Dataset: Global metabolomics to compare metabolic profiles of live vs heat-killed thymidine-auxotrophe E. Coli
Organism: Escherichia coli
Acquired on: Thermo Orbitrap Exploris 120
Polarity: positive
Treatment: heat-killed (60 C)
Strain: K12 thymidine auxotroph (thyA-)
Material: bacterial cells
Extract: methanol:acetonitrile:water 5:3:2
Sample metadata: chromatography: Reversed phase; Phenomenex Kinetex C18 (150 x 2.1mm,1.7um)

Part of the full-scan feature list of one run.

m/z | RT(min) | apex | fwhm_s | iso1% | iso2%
175.098 | 3.20 | 1.2e5 | 3 | - | -
665.437 | 3.20 | 5.4e4 | 7 | 46 | -
670.459 | 3.20 | 4.0e4 | 2 | - | -
647.944 | 3.20 | 7.2e4 | 2 | 76 | -
158.964 | 3.21 | 5.9e5 | 7 | - | -
628.195 | 3.21 | 6.9e5 | 2 | 58 | 36
404.207 | 3.21 | 3.2e5 | 15 | 25 | -
633.151 | 3.21 | 2.2e5 | 2 | 52 | 36
645.466 | 3.21 | 1.3e5 | 2 | 70 | -
656.226 | 3.21 | 8.2e4 | 2 | 56 | 43
598.489 | 3.21 | 3.6e4 | 2 | - | -
433.241 | 3.22 | 1.3e5 | 13 | - | -
355.153 | 3.22 | 1.0e5 | 4 | - | -
124.051 | 3.22 | 4.0e4 | 3 | - | -
623.453 | 3.22 | 1.7e5 | 2 | 72 | -
625.931 | 3.23 | 8.9e4 | 2 | 57 | -
554.463 | 3.23 | 4.7e4 | 2 | - | -
110.522 | 3.24 | 5.0e4 | 8 | - | -
456.221 | 3.24 | 3.9e4 | 13 | - | -
471.105 | 3.24 | 2.8e5 | 2 | 20 | 64
601.440 | 3.24 | 2.1e5 | 2 | 68 | -
481.329 | 3.24 | 1.6e5 | 3 | 33 | -
503.311 | 3.24 | 1.2e5 | 3 | 27 | -
603.917 | 3.24 | 9.2e4 | 2 | 75 | -
172.115 | 3.24 | 2.8e5 | 2 | 8 | -
204.088 | 3.24 | 8.6e4 | 2 | - | -
510.437 | 3.24 | 6.1e4 | 2 | - | -
393.206 | 3.24 | 3.4e4 | 2 | - | -
692.523 | 3.24 | 3.3e4 | 4 | - | -
432.238 | 3.25 | 4.8e5 | 14 | - | -
688.370 | 3.25 | 3.8e4 | 2 | - | -
579.427 | 3.26 | 2.1e5 | 2 | 78 | -
581.904 | 3.26 | 1.1e5 | 2 | 52 | -
466.410 | 3.26 | 4.8e4 | 3 | - | -
471.366 | 3.26 | 4.0e4 | 2 | - | -
99.055 | 3.26 | 7.0e5 | 1 | - | -
864.618 | 3.26 | 5.9e4 | 7 | - | -
142.134 | 3.27 | 4.3e4 | 5 | - | -
427.339 | 3.27 | 5.4e4 | 2 | - | -
422.384 | 3.27 | 4.1e4 | 2 | - | -
559.891 | 3.28 | 1.3e5 | 2 | 55 | -
557.413 | 3.28 | 2.4e5 | 2 | 67 | -
455.218 | 3.29 | 1.2e5 | 14 | - | -
383.313 | 3.29 | 5.0e4 | 3 | - | -
147.067 | 3.29 | 5.6e4 | 2 | - | -
378.358 | 3.29 | 4.5e4 | 2 | - | -
869.573 | 3.29 | 4.2e4 | 7 | 53 | -
723.479 | 3.29 | 3.9e4 | 10 | - | -
535.400 | 3.29 | 2.2e5 | 2 | 55 | -
284.295 | 3.29 | 1.7e5 | 2 | 20 | -
214.109 | 3.29 | 3.8e4 | 4 | - | -
467.205 | 3.30 | 2.6e5 | 3 | 25 | -
537.878 | 3.30 | 9.5e4 | 3 | 76 | -
110.522 | 3.30 | 4.8e4 | 2 | - | -
415.106 | 3.30 | 6.6e4 | 5 | - | -
183.124 | 3.30 | 3.7e4 | 29 | - | -
535.193 | 3.30 | 3.4e4 | 3 | - | -
493.122 | 3.31 | 5.9e4 | 6 | - | -
398.174 | 3.31 | 4.9e4 | 6 | - | -
727.526 | 3.31 | 4.8e4 | 4 | 46 | -
117.066 | 3.31 | 4.3e4 | 27 | - | -
149.095 | 3.31 | 3.6e4 | 3 | - | -
357.147 | 3.31 | 3.6e5 | 6 | 19 | -
214.109 | 3.31 | 4.9e4 | 3 | - | -
133.033 | 3.31 | 3.8e4 | 2 | - | -
513.387 | 3.32 | 1.8e5 | 2 | 48 | -
425.135 | 3.32 | 1.3e5 | 11 | 24 | -
515.865 | 3.32 | 1.0e5 | 2 | 63 | -
310.310 | 3.32 | 8.2e4 | 2 | - | -
732.481 | 3.33 | 3.5e4 | 6 | - | -
491.374 | 3.33 | 1.2e5 | 2 | 57 | -
493.852 | 3.33 | 6.9e4 | 2 | - | -
661.466 | 3.34 | 3.7e4 | 4 | - | -
503.311 | 3.34 | 1.1e5 | 3 | 24 | -
175.098 | 3.35 | 2.0e5 | 5 | - | -
200.093 | 3.35 | 1.2e5 | 3 | - | -
134.071 | 3.35 | 7.6e4 | 4 | - | -
193.108 | 3.35 | 5.8e4 | 10 | - | -
124.051 | 3.35 | 5.6e4 | 5 | - | -
214.109 | 3.35 | 5.3e4 | 3 | - | -
143.082 | 3.35 | 3.7e4 | 25 | - | -
152.101 | 3.35 | 3.3e4 | 4 | - | -
471.838 | 3.35 | 5.7e4 | 2 | 54 | -
494.353 | 3.35 | 3.8e4 | 3 | - | -
469.361 | 3.36 | 7.8e4 | 2 | 46 | -
139.087 | 3.36 | 3.9e4 | 7 | - | -
399.179 | 3.36 | 1.0e5 | 3 | - | -
82.042 | 3.36 | 4.1e4 | 2 | - | -
111.018 | 3.36 | 3.7e4 | 3 | - | -
411.168 | 3.36 | 3.4e4 | 8 | - | -
760.446 | 3.37 | 5.0e5 | 2 | 47 | 13
81.930 | 3.37 | 9.8e4 | 2 | - | -
81.380 | 3.37 | 5.1e4 | 2 | - | -
442.870 | 3.37 | 3.9e4 | 29 | - | -
211.119 | 3.37 | 3.4e4 | 7 | - | -
632.277 | 3.37 | 3.4e5 | 4 | 28 | -
783.425 | 3.37 | 1.6e5 | 2 | 56 | -
753.344 | 3.37 | 1.0e5 | 2 | 54 | -
752.653 | 3.37 | 3.6e4 | 23 | - | -
728.644 | 3.37 | 3.4e4 | 25 | - | -
483.272 | 3.37 | 3.4e4 | 15 | - | -
591.400 | 3.38 | 4.1e4 | 7 | - | -
190.978 | 3.38 | 3.4e4 | 44 | - | -
756.666 | 3.38 | 3.3e4 | 20 | - | -
298.862 | 3.38 | 3.7e4 | 31 | - | -
101.108 | 3.38 | 5.8e4 | 6 | - | -
85.040 | 3.38 | 4.9e4 | 4 | - | -
156.113 | 3.38 | 4.1e4 | 6 | - | -
195.160 | 3.38 | 3.7e4 | 12 | - | -
130.134 | 3.38 | 3.6e4 | 2 | - | -
205.145 | 3.41 | 3.7e4 | 17 | - | -
766.536 | 3.42 | 3.4e4 | 6 | - | -
114.092 | 3.42 | 4.5e4 | 7 | - | -
443.205 | 3.44 | 8.3e4 | 4 | - | -
196.156 | 3.44 | 7.3e4 | 6 | - | -
421.223 | 3.44 | 6.9e4 | 4 | - | -
241.120 | 3.44 | 3.7e4 | 5 | - | -
202.109 | 3.44 | 1.4e5 | 16 | - | -
181.108 | 3.44 | 6.2e4 | 13 | - | -
142.134 | 3.44 | 5.1e4 | 18 | - | -
706.502 | 3.45 | 6.6e4 | 12 | - | -
339.158 | 3.45 | 5.7e4 | 5 | - | -
183.088 | 3.45 | 3.6e4 | 10 | - | -
529.296 | 3.46 | 3.5e4 | 2 | - | -
126.103 | 3.46 | 6.2e5 | 6 | 7 | -
128.118 | 3.46 | 5.8e5 | 3 | 6 | -
112.087 | 3.46 | 5.0e5 | 6 | - | -
87.092 | 3.46 | 3.5e5 | 3 | - | -
99.092 | 3.46 | 1.6e5 | 6 | - | -
125.107 | 3.46 | 8.1e4 | 3 | - | -
133.033 | 3.46 | 3.7e4 | 5 | - | -
605.382 | 3.47 | 4.8e4 | 4 | - | -
119.082 | 3.47 | 4.6e4 | 7 | - | -
158.092 | 3.47 | 3.6e4 | 9 | - | -
181.145 | 3.48 | 1.1e5 | 12 | - | -
162.103 | 3.48 | 4.7e4 | 26 | - | -
178.134 | 3.48 | 3.6e4 | 10 | - | -
539.371 | 3.48 | 8.7e4 | 10 | - | -
487.231 | 3.50 | 2.0e5 | 4 | 22 | -
507.366 | 3.50 | 4.6e4 | 4 | - | -
776.565 | 3.50 | 3.5e4 | 5 | - | -
153.114 | 3.50 | 4.8e5 | 25 | 7 | -
152.118 | 3.50 | 1.3e5 | 13 | - | -
142.098 | 3.50 | 1.1e5 | 12 | - | -
465.249 | 3.50 | 7.3e4 | 3 | - | -
460.294 | 3.50 | 3.8e4 | 3 | - | -
927.615 | 3.50 | 3.4e4 | 6 | - | -
139.098 | 3.51 | 7.5e4 | 12 | - | -
100.059 | 3.51 | 4.4e4 | 16 | - | -
168.077 | 3.51 | 3.6e4 | 8 | - | -
270.146 | 3.51 | 4.2e4 | 12 | - | -
922.660 | 3.51 | 3.7e4 | 8 | 60 | -
207.124 | 3.51 | 3.4e4 | 2 | - | -
222.171 | 3.51 | 4.0e4 | 12 | - | -
245.151 | 3.52 | 6.4e4 | 5 | - | -
210.171 | 3.52 | 3.9e4 | 6 | - | -
258.146 | 3.52 | 3.3e4 | 14 | - | -
240.903 | 3.52 | 4.2e4 | 22 | - | -
133.033 | 3.52 | 3.6e4 | 4 | - | -
238.907 | 3.53 | 9.2e4 | 33 | - | -
429.319 | 3.53 | 7.9e4 | 3 | - | -
707.532 | 3.53 | 3.3e4 | 3 | - | -
531.258 | 3.53 | 2.7e5 | 3 | 23 | -
540.159 | 3.53 | 1.5e5 | 5 | 33 | -
173.078 | 3.53 | 7.5e4 | 23 | - | -
167.986 | 3.53 | 3.6e4 | 19 | - | -
530.839 | 3.53 | 3.3e4 | 14 | - | -
541.121 | 3.54 | 2.5e5 | 5 | 40 | 28
519.139 | 3.54 | 8.6e4 | 5 | 41 | -
112.520 | 3.54 | 1.8e5 | 19 | - | -
776.233 | 3.54 | 1.1e5 | 4 | - | -
564.197 | 3.54 | 1.0e5 | 4 | 47 | -
296.866 | 3.54 | 6.2e4 | 19 | - | -
781.188 | 3.54 | 5.1e4 | 5 | 58 | 59
82.048 | 3.54 | 4.9e4 | 14 | - | -
187.981 | 3.54 | 4.0e4 | 61 | - | -
101.509 | 3.54 | 3.4e4 | 19 | - | -
613.182 | 3.55 | 5.5e4 | 12 | - | -
155.118 | 3.55 | 4.5e4 | 22 | - | -
777.233 | 3.55 | 9.4e4 | 3 | 62 | 32
557.095 | 3.55 | 5.3e4 | 5 | - | -
179.093 | 3.56 | 2.6e5 | 13 | - | -
202.109 | 3.56 | 1.7e5 | 9 | - | -
200.093 | 3.56 | 1.3e5 | 6 | - | -
160.074 | 3.56 | 1.2e5 | 1 | - | -
165.077 | 3.56 | 8.3e4 | 7 | - | -
216.124 | 3.56 | 8.3e4 | 3 | - | -
177.077 | 3.56 | 8.0e4 | 5 | - | -
206.104 | 3.56 | 6.7e4 | 13 | - | -
108.056 | 3.56 | 6.4e4 | 4 | - | -
187.098 | 3.56 | 6.3e4 | 6 | - | -
174.077 | 3.56 | 5.9e4 | 13 | - | -
174.090 | 3.56 | 5.2e4 | 8 | - | -
214.109 | 3.56 | 5.1e4 | 7 | - | -
164.093 | 3.56 | 3.9e4 | 11 | - | -
163.098 | 3.56 | 6.9e5 | 21 | 8 | -
136.087 | 3.56 | 3.1e5 | 7 | - | -
178.109 | 3.56 | 1.8e5 | 21 | - | -
167.093 | 3.56 | 1.3e5 | 9 | - | -
148.087 | 3.56 | 1.2e5 | 6 | - | -
120.056 | 3.56 | 1.2e5 | 21 | - | -
152.082 | 3.56 | 1.1e5 | 5 | - | -
154.097 | 3.56 | 8.5e4 | 21 | - | -
164.118 | 3.56 | 7.2e4 | 19 | - | -
209.103 | 3.56 | 7.1e4 | 15 | - | -
173.082 | 3.56 | 6.5e4 | 5 | - | -
215.104 | 3.56 | 6.0e4 | 12 | - | -
221.151 | 3.56 | 5.0e4 | 5 | - | -
241.120 | 3.56 | 4.4e4 | 9 | - | -
149.095 | 3.56 | 3.9e4 | 18 | - | -
79.029 | 3.56 | 3.6e4 | 13 | - | -
562.356 | 3.56 | 3.3e4 | 11 | - | -
97.076 | 3.56 | 7.8e5 | 7 | - | -
101.035 | 3.56 | 5.1e5 | 4 | - | -
122.071 | 3.56 | 4.7e5 | 7 | 7 | -
140.082 | 3.56 | 4.5e5 | 7 | - | -
138.103 | 3.56 | 2.5e5 | 7 | - | -
95.061 | 3.56 | 1.9e5 | 4 | - | -
115.050 | 3.56 | 1.5e5 | 10 | - | -
109.076 | 3.56 | 1.5e5 | 7 | - | -
138.066 | 3.56 | 1.4e5 | 18 | - | -
98.071 | 3.56 | 1.3e5 | 4 | - | -
115.087 | 3.56 | 9.3e4 | 21 | - | -
170.092 | 3.56 | 8.9e4 | 9 | - | -
96.068 | 3.56 | 8.9e4 | 4 | - | -
135.067 | 3.56 | 6.1e4 | 15 | - | -
123.092 | 3.56 | 4.8e4 | 6 | - | -
256.131 | 3.56 | 4.1e4 | 12 | - | -
139.087 | 3.56 | 3.6e4 | 11 | - | -
195.088 | 3.56 | 3.5e4 | 3 | - | -
644.487 | 3.56 | 3.4e4 | 6 | - | -
110.071 | 3.57 | 8.6e5 | 7 | - | -
128.118 | 3.57 | 5.1e5 | 7 | 9 | -
87.092 | 3.57 | 3.1e5 | 5 | - | -
611.185 | 3.57 | 2.6e5 | 11 | 63 | -
125.090 | 3.57 | 2.2e5 | 6 | - | -
575.284 | 3.57 | 1.8e5 | 4 | 33 | -
156.077 | 3.57 | 8.4e4 | 9 | - | -
96.056 | 3.57 | 5.6e4 | 12 | - | -
473.345 | 3.57 | 5.0e4 | 4 | - | -
468.390 | 3.57 | 3.4e4 | 3 | - | -
140.996 | 3.57 | 1.9e5 | 72 | - | -
561.353 | 3.57 | 1.2e5 | 10 | - | -
135.079 | 3.57 | 7.6e4 | 4 | - | -
161.970 | 3.57 | 6.5e4 | 23 | - | -
72.081 | 3.57 | 5.9e4 | 10 | - | -
126.066 | 3.57 | 5.0e4 | 12 | - | -
70.065 | 3.57 | 3.8e4 | 9 | - | -
517.371 | 3.57 | 3.7e4 | 3 | - | -
773.275 | 3.57 | 3.6e4 | 28 | - | -
100.040 | 3.57 | 3.5e4 | 7 | - | -
619.310 | 3.58 | 2.2e5 | 3 | 29 | -
231.135 | 3.58 | 8.9e4 | 8 | - | -
142.991 | 3.58 | 7.8e4 | 18 | - | -
470.436 | 3.58 | 5.5e4 | 5 | - | -
230.140 | 3.58 | 5.2e4 | 27 | - | -
272.162 | 3.58 | 3.9e4 | 6 | - | -
556.398 | 3.58 | 3.8e4 | 2 | - | -
232.156 | 3.58 | 3.7e4 | 12 | - | -
151.098 | 3.58 | 4.4e5 | 21 | 8 | -
165.113 | 3.58 | 3.8e5 | 15 | 10 | -
149.082 | 3.58 | 3.1e5 | 10 | - | -
167.129 | 3.58 | 2.4e5 | 7 | - | -
177.113 | 3.58 | 2.0e5 | 21 | - | -
190.109 | 3.58 | 1.9e5 | 25 | - | -
192.124 | 3.58 | 1.9e5 | 19 | - | -
155.129 | 3.58 | 1.5e5 | 6 | - | -
194.140 | 3.58 | 1.5e5 | 9 | - | -
208.156 | 3.58 | 7.9e4 | 4 | - | -
233.151 | 3.58 | 7.2e4 | 9 | - | -
193.145 | 3.58 | 6.2e4 | 4 | - | -
158.092 | 3.58 | 4.8e4 | 4 | - | -
220.119 | 3.58 | 4.3e4 | 15 | - | -
222.171 | 3.58 | 4.1e4 | 7 | - | -
100.014 | 3.58 | 4.0e4 | 5 | - | -
98.080 | 3.58 | 3.6e4 | 14 | - | -
195.160 | 3.58 | 3.6e4 | 4 | - | -
206.140 | 3.59 | 1.3e5 | 13 | - | -
169.145 | 3.59 | 1.0e5 | 6 | - | -
180.124 | 3.59 | 9.2e4 | 20 | - | -
166.134 | 3.59 | 6.0e4 | 7 | - | -
372.166 | 3.59 | 5.7e4 | 7 | - | -
247.167 | 3.59 | 5.5e4 | 15 | - | -
168.113 | 3.59 | 3.8e4 | 24 | - | -
162.077 | 3.59 | 3.4e4 | 1 | - | -
161.082 | 3.59 | 3.1e5 | 12 | - | -
204.124 | 3.59 | 1.5e5 | 18 | - | -
663.337 | 3.59 | 1.3e5 | 4 | 36 | -
188.093 | 3.59 | 1.3e5 | 12 | - | -
189.113 | 3.59 | 9.4e4 | 16 | - | -
218.140 | 3.59 | 7.5e4 | 5 | - | -
186.077 | 3.59 | 6.1e4 | 7 | - | -
218.104 | 3.59 | 5.9e4 | 5 | - | -
214.109 | 3.59 | 5.3e4 | 3 | - | -
159.067 | 3.59 | 4.7e4 | 10 | - | -
191.093 | 3.59 | 4.5e4 | 12 | - | -
203.104 | 3.59 | 4.1e4 | 14 | - | -
211.119 | 3.59 | 3.7e4 | 11 | - | -
610.184 | 3.60 | 4.7e5 | 12 | - | -
243.136 | 3.60 | 6.9e4 | 5 | - | -
429.121 | 3.60 | 4.3e4 | 10 | - | -
133.033 | 3.60 | 3.8e4 | 2 | - | -
229.120 | 3.60 | 8.5e4 | 7 | - | -
176.106 | 3.60 | 7.2e4 | 9 | - | -
726.637 | 3.60 | 3.7e4 | 5 | - | -
707.363 | 3.60 | 5.9e4 | 4 | - | -
371.163 | 3.61 | 2.3e5 | 13 | - | -
217.105 | 3.61 | 1.3e5 | 92 | - | -
439.150 | 3.61 | 8.9e4 | 8 | - | -
261.131 | 3.61 | 3.8e4 | 20 | - | -
90.977 | 3.61 | 6.9e5 | 25 | - | -
123.079 | 3.62 | 3.2e5 | 3 | - | -
107.061 | 3.62 | 1.6e5 | 7 | - | -
112.051 | 3.62 | 3.4e4 | 9 | - | -
217.120 | 3.62 | 1.9e5 | 2 | - | -
150.103 | 3.62 | 1.6e5 | 7 | - | -
137.082 | 3.62 | 1.1e5 | 2 | - | -
166.097 | 3.62 | 1.0e5 | 12 | - | -
191.129 | 3.62 | 7.4e4 | 10 | - | -
169.108 | 3.62 | 6.6e4 | 6 | - | -
127.087 | 3.62 | 5.9e4 | 22 | - | -
100.063 | 3.62 | 5.9e4 | 5 | - | -
162.090 | 3.62 | 4.0e4 | 27 | - | -
125.084 | 3.62 | 3.9e4 | 2 | - | -
129.102 | 3.62 | 3.8e4 | 5 | - | -
141.066 | 3.62 | 3.7e4 | 30 | - | -
176.093 | 3.63 | 1.5e5 | 11 | - | -
140.118 | 3.63 | 1.3e5 | 2 | - | -
113.107 | 3.63 | 1.2e5 | 2 | - | -
140.068 | 3.63 | 9.6e4 | 8 | - | -
200.093 | 3.63 | 9.3e4 | 3 | - | -
197.103 | 3.63 | 3.9e4 | 4 | - | -
179.129 | 3.63 | 1.4e5 | 15 | - | -
423.252 | 3.63 | 7.4e4 | 2 | - | -
220.156 | 3.63 | 6.5e4 | 9 | - | -
219.135 | 3.63 | 6.4e4 | 21 | - | -
235.167 | 3.63 | 5.5e4 | 2 | - | -
146.048 | 3.63 | 5.3e4 | 4 | - | -
208.119 | 3.63 | 4.7e4 | 9 | - | -
195.160 | 3.63 | 3.7e4 | 1 | - | -
182.140 | 3.63 | 3.6e4 | 4 | - | -
129.122 | 3.64 | 3.3e4 | 4 | - | -
204.175 | 3.64 | 3.6e4 | 27 | - | -
698.499 | 3.65 | 3.3e4 | 2 | - | -
202.109 | 3.65 | 1.2e5 | 3 | - | -
164.043 | 3.66 | 1.2e5 | 12 | - | -
689.497 | 3.66 | 5.6e4 | 3 | - | -
119.037 | 3.66 | 6.0e4 | 14 | - | -
318.845 | 3.66 | 4.7e4 | 5 | - | -
311.929 | 3.66 | 4.3e4 | 4 | - | -
308.816 | 3.66 | 4.1e4 | 8 | - | -
100.063 | 3.66 | 3.6e4 | 1 | - | -
326.877 | 3.67 | 3.0e5 | 5 | - | -
129.066 | 3.67 | 2.1e5 | 3 | - | -
131.082 | 3.67 | 1.8e5 | 5 | - | -
107.967 | 3.67 | 7.4e4 | 22 | - | -
114.103 | 3.67 | 1.0e5 | 2 | - | -
216.124 | 3.67 | 5.5e4 | 3 | - | -
125.083 | 3.67 | 3.9e4 | 2 | - | -
188.024 | 3.67 | 3.6e4 | 3 | - | -
473.103 | 3.67 | 3.5e4 | 2 | - | -
530.839 | 3.68 | 1.0e5 | 4 | - | -
388.851 | 3.68 | 9.5e4 | 4 | - | -
242.848 | 3.68 | 9.1e4 | 5 | - | -
368.425 | 3.68 | 8.1e4 | 6 | - | -
118.123 | 3.68 | 7.5e4 | 3 | - | -
276.878 | 3.68 | 6.4e4 | 4 | - | -
507.138 | 3.68 | 5.7e4 | 5 | - | -
774.272 | 3.68 | 4.0e4 | 3 | - | -
666.604 | 3.68 | 3.6e4 | 15 | - | -
220.866 | 3.68 | 3.4e4 | 6 | - | -
556.860 | 3.68 | 3.2e5 | 3 | - | -
252.876 | 3.68 | 1.5e5 | 5 | - | -
702.864 | 3.68 | 1.3e5 | 3 | - | -
320.864 | 3.68 | 1.3e5 | 5 | - | -
462.852 | 3.68 | 1.2e5 | 4 | - | -
147.984 | 3.68 | 8.5e4 | 5 | - | -
456.839 | 3.68 | 7.6e4 | 4 | - | -
770.851 | 3.68 | 6.7e4 | 3 | - | -
239.175 | 3.68 | 5.0e4 | 17 | - | -
828.810 | 3.68 | 5.0e4 | 2 | - | -
510.782 | 3.68 | 4.4e4 | 4 | - | -
522.808 | 3.68 | 3.7e4 | 3 | - | -
116.144 | 3.69 | 5.5e5 | 4 | 7 | -
284.910 | 3.69 | 4.2e5 | 4 | - | -
566.889 | 3.69 | 3.6e5 | 4 | 11 | -
634.876 | 3.69 | 2.3e5 | 3 | - | -
184.889 | 3.69 | 1.8e5 | 6 | - | -
480.841 | 3.69 | 1.6e5 | 3 | - | -
520.810 | 3.69 | 9.5e4 | 3 | - | -
558.857 | 3.69 | 8.7e4 | 3 | - | -
760.822 | 3.69 | 8.6e4 | 3 | - | -
378.822 | 3.69 | 7.5e4 | 4 | - | -
588.798 | 3.69 | 6.8e4 | 3 | - | -
750.794 | 3.69 | 6.4e4 | 2 | - | -
471.105 | 3.69 | 6.1e4 | 4 | - | -
394.864 | 3.69 | 5.8e4 | 4 | - | -
598.827 | 3.69 | 5.7e4 | 3 | - | -
793.758 | 3.69 | 5.5e4 | 6 | - | -
656.786 | 3.69 | 5.4e4 | 3 | - | -
